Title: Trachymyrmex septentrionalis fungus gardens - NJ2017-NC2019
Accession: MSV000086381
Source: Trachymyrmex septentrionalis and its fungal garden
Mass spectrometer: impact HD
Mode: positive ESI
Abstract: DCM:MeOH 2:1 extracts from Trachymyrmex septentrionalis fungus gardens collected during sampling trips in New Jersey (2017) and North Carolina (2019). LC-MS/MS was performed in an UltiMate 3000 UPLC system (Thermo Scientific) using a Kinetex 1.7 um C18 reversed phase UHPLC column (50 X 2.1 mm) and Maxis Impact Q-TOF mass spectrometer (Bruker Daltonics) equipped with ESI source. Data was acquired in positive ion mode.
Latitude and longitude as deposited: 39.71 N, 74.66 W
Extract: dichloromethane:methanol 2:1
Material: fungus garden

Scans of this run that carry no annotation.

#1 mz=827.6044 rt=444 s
[827.604:100],[825.590:32],[824.577:4],[823.586:1],[771.629:1]
[657.496:3],[656.491:3],[655.487:5],[653.472:3],[649.589:2]
[648.594:4],[629.482:1],[533.366:1],[532.365:3],[531.361:8]
[530.352:4],[529.349:11],[467.359:1],[320.214:2],[319.214:6]
[279.221:1],[277.202:1],[261.210:1],[184.054:2],[151.089:1]
[109.073:1],[95.057:1],[81.039:1]

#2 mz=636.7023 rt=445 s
[636.702:100],[634.522:3],[634.465:3],[633.553:3],[633.504:4]
[633.439:3],[619.695:3],[618.689:7],[381.239:2],[380.418:2]
[356.382:1],[353.387:7],[352.386:17],[328.345:1],[325.358:4]
[324.353:23],[310.340:1],[296.318:2],[284.212:4],[236.114:3]
[226.126:1],[211.076:1],[208.114:2],[154.099:1],[147.094:1]
[135.092:1],[111.054:1],[95.056:2]

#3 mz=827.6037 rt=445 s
[827.603:100],[825.590:46],[825.479:1],[824.582:5],[807.627:1]
[677.457:2],[666.611:2],[656.495:2],[655.484:6],[653.480:2]
[649.596:3],[648.596:4],[532.371:2],[531.364:10],[530.349:3]
[529.350:13],[320.216:2],[319.217:5],[279.213:2],[277.207:2]
[261.204:2],[227.112:1],[184.054:2],[154.102:1],[151.091:2]
[109.073:1]

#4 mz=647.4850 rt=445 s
[647.481:100],[645.451:55],[644.508:10],[644.461:13],[630.482:6]
[629.469:6],[560.403:11],[559.394:47],[520.360:16],[519.362:41]
[518.393:8],[517.380:6],[407.269:16],[391.235:7],[389.225:5]
[351.235:5],[335.211:11],[313.265:12],[304.142:5],[277.201:9]
[277.130:6],[237.094:5],[235.079:14],[221.097:7],[193.102:18]
[185.116:5],[184.054:6],[109.074:8]

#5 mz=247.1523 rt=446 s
[165.092:8],[148.064:22],[125.065:5],[124.061:100],[107.033:11]
[83.030:7]

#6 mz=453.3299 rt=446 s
[453.332:8],[451.388:7],[450.393:5],[432.417:5],[219.084:4]
[205.030:4],[188.021:14],[187.055:4],[187.017:100],[149.110:3]
[109.074:6],[95.057:4]

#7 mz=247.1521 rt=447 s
[189.095:6],[165.093:4],[149.067:3],[148.064:28],[125.065:8]
[124.061:100],[107.033:11]

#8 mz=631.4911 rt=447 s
[631.491:100],[629.476:33],[628.475:9],[618.696:2],[613.497:1]
[611.508:1],[610.500:2],[434.308:3],[433.303:4],[411.352:2]
[394.314:1],[375.245:2],[373.226:1],[352.386:7],[335.207:1]
[324.353:3],[319.215:5],[317.204:1],[313.266:2],[284.211:3]
[236.110:1],[208.115:2],[187.130:1],[175.053:1],[145.079:2]

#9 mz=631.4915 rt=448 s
[631.491:100],[629.476:59],[628.470:6],[618.690:2],[434.303:3]
[433.302:8],[375.243:3],[352.383:6],[324.352:5],[319.215:6]
[317.200:2],[313.265:3],[284.210:4],[221.098:2]

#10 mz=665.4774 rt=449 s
[665.477:100],[663.502:9],[663.461:13],[663.368:1],[662.720:3]
[662.508:12],[662.456:3],[637.474:1],[633.456:2],[551.331:2]
[513.403:1],[495.262:2],[491.374:3],[449.345:1],[439.196:1]
[383.238:3],[355.214:1],[341.165:2],[311.281:1],[277.204:1]
[237.097:1],[204.095:5],[203.122:3],[203.087:1],[193.101:2]
[191.088:3],[155.084:1],[121.076:2]

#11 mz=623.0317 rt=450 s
[623.031:100],[621.445:6],[620.706:37],[559.018:4],[558.015:28]
[541.008:8],[540.003:91],[478.983:4],[477.985:33],[475.989:21]
[457.977:5],[455.984:19],[415.966:13],[413.969:13],[393.963:19]
[373.958:4],[353.945:4],[351.953:8],[333.938:4],[331.944:10]
[311.938:4],[291.927:4],[290.912:4],[289.932:8],[204.955:4]
[181.101:4],[180.082:7]

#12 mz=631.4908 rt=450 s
[631.490:100],[629.476:89],[628.497:5],[375.244:5],[352.385:3]
[324.350:4],[319.213:8],[317.200:9]

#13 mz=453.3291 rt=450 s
[453.331:11],[451.397:9],[451.261:5],[450.394:13],[433.422:5]
[433.381:3],[432.414:6],[420.380:5],[418.355:3],[411.357:6]
[410.333:4],[402.365:3],[304.289:4],[219.085:6],[188.021:11]
[187.017:100],[135.093:5],[119.059:3],[109.074:9],[97.071:5]
[95.057:12],[81.039:4]

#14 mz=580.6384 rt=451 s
[580.638:100],[578.658:9],[578.505:2],[577.462:1],[564.631:1]
[563.632:4],[562.628:8],[356.381:1],[353.391:2],[352.386:8]
[328.346:2],[325.355:5],[324.353:20],[310.334:1],[301.319:1]
[300.315:2],[297.324:6],[296.320:20],[282.304:1],[269.290:2]
[268.287:8]

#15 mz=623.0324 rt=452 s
[623.032:100],[620.707:37],[558.014:29],[541.007:10],[540.004:89]
[478.983:4],[477.985:37],[475.989:20],[457.979:5],[455.983:19]
[415.967:12],[413.971:13],[393.963:18],[373.958:5],[353.948:5]
[351.954:7],[331.945:11],[290.917:4],[289.931:5],[287.936:4]
[180.082:8]

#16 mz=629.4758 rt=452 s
[629.476:100],[627.498:8],[627.366:1],[626.476:2],[613.516:1]
[612.495:1],[434.303:1],[433.302:1],[375.238:2],[374.231:1]
[373.226:6],[355.060:1],[351.234:1],[335.245:1],[335.210:1]
[319.214:3],[318.201:3],[317.198:10],[313.263:3],[301.200:1]
[284.210:1],[149.109:1],[109.075:1],[109.037:1]

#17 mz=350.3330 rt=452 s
[350.333:100],[332.322:6],[324.343:7],[323.337:18],[322.336:81]
[320.327:5],[293.289:4],[293.123:5],[292.286:13],[235.079:2]
[186.169:3],[141.086:4],[140.083:52],[126.103:5],[123.090:4]
[122.069:5],[113.087:7],[112.085:61],[110.069:8],[109.076:3]
[102.062:3],[96.052:5],[95.056:10],[93.039:3],[81.041:6]

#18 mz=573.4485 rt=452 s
[573.448:100],[571.430:14],[570.486:4],[570.431:3],[555.514:3]
[554.504:5],[474.358:3],[429.339:2],[412.365:3],[411.359:10]
[410.375:2],[393.347:3],[319.199:2],[318.203:12],[317.199:67]
[300.279:2],[283.263:2],[282.269:10],[265.237:2],[264.252:4]
[165.069:4],[163.126:2],[157.079:2],[156.116:3],[133.078:2]
[123.090:2],[95.055:2],[93.042:2]

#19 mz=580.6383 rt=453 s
[580.638:100],[578.659:9],[578.509:1],[578.441:1],[577.477:1]
[564.636:1],[563.632:3],[562.628:8],[438.391:1],[353.391:2]
[352.385:6],[329.351:1],[328.349:2],[326.363:1],[325.356:5]
[324.353:19],[310.335:1],[300.314:2],[298.329:1],[297.323:5]
[296.320:18],[282.305:1],[272.279:1],[269.292:2],[268.287:9]

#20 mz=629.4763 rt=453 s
[629.475:100],[627.495:11],[626.474:1],[375.245:2],[374.230:1]
[373.228:8],[371.211:1],[355.063:1],[335.213:1],[319.215:3]
[318.203:3],[317.198:12],[314.266:1],[313.264:3],[284.209:1]
[169.076:1],[159.094:1],[145.078:1],[123.088:1],[95.058:1]

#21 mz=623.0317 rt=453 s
[623.031:100],[620.706:36],[558.017:30],[541.006:11],[540.004:88]
[478.982:4],[477.985:36],[475.990:20],[457.977:6],[455.984:14]
[415.966:11],[413.970:11],[393.963:19],[351.952:6],[331.944:12]
[289.930:6],[180.083:8]

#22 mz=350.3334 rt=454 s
[350.333:78],[332.318:4],[323.340:19],[322.336:100],[293.291:4]
[293.127:5],[292.287:14],[235.076:4],[141.086:5],[140.083:46]
[126.103:4],[123.090:6],[113.089:4],[112.085:61],[110.070:4]
[109.073:11],[107.056:3],[98.067:4],[97.073:3],[96.052:5]
[95.056:8],[93.041:5],[84.051:4],[83.055:7],[81.038:3]

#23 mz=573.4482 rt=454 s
[573.447:100],[571.455:5],[570.502:2],[570.471:2],[446.390:2]
[412.362:5],[411.357:6],[319.207:2],[318.202:11],[317.197:57]
[290.200:2],[123.054:2],[109.074:2]

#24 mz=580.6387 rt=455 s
[580.638:100],[578.657:9],[578.513:1],[578.446:1],[577.455:1]
[564.631:1],[563.630:4],[562.628:8],[356.382:1],[353.387:1]
[352.384:6],[329.354:1],[328.348:2],[326.360:1],[325.356:5]
[324.353:20],[310.332:1],[300.317:3],[297.323:5],[296.320:19]
[282.305:2],[272.284:1],[269.289:2],[268.288:9]

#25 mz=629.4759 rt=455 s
[629.476:100],[627.494:8],[626.488:1],[375.243:1],[374.231:2]
[373.227:7],[355.061:1],[319.213:2],[318.202:3],[317.199:14]
[313.262:2],[284.209:1],[109.072:1]

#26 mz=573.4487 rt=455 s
[573.447:100],[571.440:3],[570.482:2],[473.357:3],[411.357:5]
[318.202:12],[317.197:56]

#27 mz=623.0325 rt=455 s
[623.031:100],[620.707:44],[559.018:4],[558.014:33],[541.007:11]
[540.004:92],[478.987:4],[477.986:34],[475.988:18],[457.979:6]
[455.983:16],[415.965:13],[413.971:11],[393.965:19],[353.945:5]
[351.951:8],[333.940:5],[331.944:12],[329.948:4],[290.915:4]
[289.931:4],[180.081:7]

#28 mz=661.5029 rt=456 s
[661.502:100],[659.486:4],[658.499:3],[645.456:1],[632.489:1]
[631.496:1],[601.435:1],[561.407:1],[508.371:1],[507.360:4]
[491.377:1],[430.375:1],[406.263:1],[405.257:5],[351.233:1]
[350.232:2],[349.227:9],[319.209:1],[313.267:1],[251.114:1]
[237.095:3],[235.077:1],[225.059:1],[203.124:1],[193.100:5]
[191.088:1],[139.090:1],[109.073:1]

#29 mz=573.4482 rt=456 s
[573.446:100],[571.437:3],[570.480:2],[474.359:2],[473.357:3]
[411.355:2],[318.201:13],[317.198:58],[299.185:2],[195.081:2]

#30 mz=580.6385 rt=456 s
[580.638:100],[578.658:9],[578.511:1],[578.458:1],[577.441:1]
[564.633:1],[563.632:3],[562.627:8],[356.382:1],[353.388:2]
[352.384:6],[328.347:2],[325.355:5],[324.352:18],[310.336:1]
[300.315:2],[297.324:4],[296.320:17],[282.305:1],[272.283:1]
[269.291:1],[268.287:7]

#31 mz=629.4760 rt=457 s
[629.477:100],[627.496:12],[626.490:1],[626.448:1],[411.361:1]
[375.236:1],[374.231:2],[373.227:9],[371.209:1],[355.063:1]
[319.214:2],[318.203:5],[317.199:20],[314.265:1],[313.263:3]
[223.056:1]

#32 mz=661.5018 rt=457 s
[661.503:100],[659.477:4],[658.510:3],[632.479:1],[631.492:1]
[601.447:1],[561.413:1],[549.338:1],[508.363:1],[507.362:3]
[406.261:1],[405.256:6],[395.177:1],[383.235:1],[377.185:1]
[350.230:2],[349.227:11],[319.214:1],[313.261:2],[303.218:1]
[237.094:3],[235.078:3],[225.058:2],[207.047:1],[195.080:1]
[193.101:6],[191.087:1],[123.094:1]

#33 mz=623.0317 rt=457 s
[623.031:100],[621.471:4],[620.707:48],[558.014:30],[541.008:10]
[540.003:92],[477.986:35],[475.989:20],[457.979:5],[455.982:20]
[415.966:12],[413.971:12],[393.964:20],[373.956:4],[351.951:7]
[331.943:9],[289.931:6],[287.935:4],[247.915:4],[180.083:4]

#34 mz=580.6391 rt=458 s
[580.639:100],[578.660:9],[578.445:1],[577.450:2],[564.630:1]
[563.629:3],[562.628:8],[356.382:1],[353.389:3],[352.386:8]
[328.349:2],[325.356:5],[324.353:19],[310.337:1],[300.315:2]
[297.324:4],[296.320:21],[282.301:1],[269.290:2],[268.288:8]

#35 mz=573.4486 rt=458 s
[573.448:100],[571.491:3],[571.432:3],[473.351:2],[411.356:5]
[319.213:4],[318.201:16],[317.198:64]

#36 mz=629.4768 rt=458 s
[629.476:100],[627.496:21],[626.491:2],[626.440:1],[571.502:1]
[411.358:1],[375.242:1],[374.236:1],[373.228:8],[350.331:1]
[320.218:1],[319.213:4],[318.203:4],[317.199:21],[313.261:3]
[284.210:1],[190.031:1],[127.049:1],[121.076:1],[109.072:1]

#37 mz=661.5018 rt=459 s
[661.501:100],[659.480:5],[658.508:3],[631.508:1],[602.447:1]
[601.445:2],[551.343:1],[550.346:1],[549.337:2],[546.385:1]
[508.363:1],[507.360:3],[491.374:1],[429.370:1],[406.261:2]
[405.256:8],[395.176:2],[350.229:4],[349.226:12],[313.267:1]
[249.093:1],[237.095:7],[235.079:4],[225.059:3],[195.081:1]
[194.106:1],[193.102:16],[109.075:1]

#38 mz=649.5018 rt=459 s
[647.464:39],[646.508:11],[634.575:9],[632.488:4],[631.482:9]
[596.386:6],[521.367:6],[520.366:37],[519.364:100],[507.363:7]
[469.358:4],[468.353:8],[421.293:5],[408.277:6],[407.273:11]
[394.260:5],[335.245:5],[313.263:5],[278.236:6],[263.110:5]
[261.207:6],[235.078:4],[211.041:11],[207.081:10],[189.035:5]
[139.013:4],[138.005:7],[95.054:5]

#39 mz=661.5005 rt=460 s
[661.501:100],[659.517:7],[659.477:5],[658.504:5],[631.501:1]
[602.456:1],[601.442:5],[551.327:1],[550.341:2],[549.338:3]
[507.362:3],[489.318:2],[429.369:1],[406.257:2],[405.254:7]
[395.175:3],[350.225:1],[349.225:17],[313.264:4],[251.112:2]
[237.094:13],[235.080:9],[225.060:5],[207.048:2],[194.105:1]
[193.101:37],[179.052:1],[165.070:2]

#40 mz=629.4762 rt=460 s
[629.477:100],[627.494:34],[626.667:2],[626.492:5],[613.497:2]
[600.496:2],[575.505:1],[375.245:3],[374.233:3],[373.224:7]
[371.215:2],[355.058:2],[321.266:1],[321.229:2],[320.284:4]
[319.212:6],[318.203:4],[317.199:20],[314.267:2],[313.263:5]
[300.049:1],[284.210:2],[229.133:1],[223.054:1],[107.058:2]
[95.055:1],[81.037:1],[71.051:1]

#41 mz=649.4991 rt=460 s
[647.530:12],[647.467:17],[646.495:7],[634.575:7],[632.495:4]
[631.489:8],[521.369:3],[520.369:26],[519.363:100],[469.355:4]
[468.354:13],[407.272:5],[355.212:5],[335.241:5],[278.233:5]
[263.115:3],[223.112:4],[211.041:4],[207.083:7],[204.095:7]
[135.093:4],[109.074:4]

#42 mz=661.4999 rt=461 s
[661.499:100],[659.513:16],[658.503:12],[613.489:2],[602.443:2]
[601.445:3],[549.337:6],[546.369:2],[507.364:5],[495.263:2]
[489.317:4],[405.258:12],[395.178:4],[377.187:2],[351.240:4]
[350.227:4],[349.228:20],[313.262:3],[238.095:2],[237.095:14]
[236.082:4],[235.080:34],[225.059:12],[207.047:3],[203.120:3]
[193.102:37],[161.111:3],[121.075:2]

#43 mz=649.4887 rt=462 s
[649.481:100],[647.522:7],[647.470:14],[646.509:5],[635.578:2]
[634.574:5],[631.487:2],[608.401:2],[551.327:2],[521.368:2]
[520.368:10],[519.363:30],[495.262:3],[469.360:4],[468.354:12]
[439.199:2],[296.246:1],[278.237:2],[261.205:2],[243.086:3]
[222.105:2],[207.082:5],[207.047:2],[204.094:5],[189.036:3]
[163.090:2],[135.094:2],[95.057:2]

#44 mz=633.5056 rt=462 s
[633.506:81],[631.491:100],[630.487:7],[630.374:3],[618.694:5]
[352.385:10],[324.353:13],[321.233:3],[319.215:4]

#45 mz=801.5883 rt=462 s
[801.589:100],[799.575:20],[799.474:2],[798.577:8],[785.594:2]
[784.565:4],[783.570:3],[633.509:6],[631.488:4],[629.479:6]
[611.461:3],[546.347:3],[545.349:4],[543.323:2],[522.395:2]
[519.364:3],[507.364:2],[506.357:2],[505.348:3],[489.354:5]
[467.371:2],[336.211:2],[335.210:6],[279.221:2],[277.204:3]
[261.209:2],[179.124:2],[163.130:2]

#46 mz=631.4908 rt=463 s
[631.492:100],[629.500:6],[629.372:12],[628.496:2],[618.690:1]
[614.513:1],[576.504:1],[575.503:1],[377.256:1],[376.247:1]
[375.245:2],[352.385:2],[350.333:1],[349.224:1],[337.261:1]
[324.353:2],[321.228:2],[320.215:2],[319.214:6],[317.197:1]
[314.268:1],[313.262:4],[284.210:1],[263.223:1],[209.065:1]
[175.091:1],[153.106:1],[109.074:1]

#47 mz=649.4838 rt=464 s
[649.481:100],[647.473:6],[646.503:3],[634.576:2],[631.475:1]
[607.394:2],[552.330:1],[551.328:3],[520.372:2],[519.365:6]
[496.267:1],[495.263:4],[470.360:1],[469.359:5],[468.353:16]
[439.195:1],[279.219:1],[278.240:1],[263.111:1],[260.224:1]
[257.106:1],[237.096:1],[222.104:1],[204.095:5],[147.018:1]
[111.054:1],[109.072:1],[95.057:1]

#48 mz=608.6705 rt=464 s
[608.670:100],[606.678:1],[591.663:3],[591.496:1],[590.659:7]
[495.266:1],[356.381:2],[353.390:6],[352.386:21],[338.371:1]
[324.351:1],[313.262:1],[300.314:3],[297.324:5],[296.319:25]
[282.304:1],[251.222:1],[183.119:1],[181.103:2],[166.074:1]
[165.070:7]

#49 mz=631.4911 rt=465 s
[631.491:100],[629.514:3],[629.373:11],[628.509:1],[618.698:1]
[575.507:1],[377.262:1],[376.250:1],[375.243:3],[352.386:1]
[350.336:1],[337.267:1],[324.352:1],[321.231:2],[320.217:1]
[319.214:10],[314.267:1],[313.261:2],[284.209:1]

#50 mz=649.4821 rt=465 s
[649.480:100],[647.513:3],[647.465:7],[646.492:2],[634.583:1]
[607.386:2],[552.326:1],[551.327:3],[496.269:2],[495.265:5]
[470.361:2],[469.357:7],[468.353:14],[454.338:1],[439.197:1]
[355.217:1],[278.234:1],[271.120:1],[257.101:1],[243.084:1]
[237.093:1],[223.077:1],[222.105:1],[221.098:1],[211.079:1]
[205.100:1],[204.093:5],[109.073:1]

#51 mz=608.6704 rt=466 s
[608.671:100],[606.660:1],[592.667:1],[591.664:3],[591.501:1]
[590.660:7],[495.264:1],[356.381:2],[353.388:5],[352.386:20]
[338.370:1],[324.352:1],[313.264:2],[300.316:2],[297.323:5]
[296.321:21],[282.306:1],[279.219:1],[251.224:1],[183.118:1]
[181.103:2],[169.139:1],[165.070:6],[153.105:1],[135.093:1]
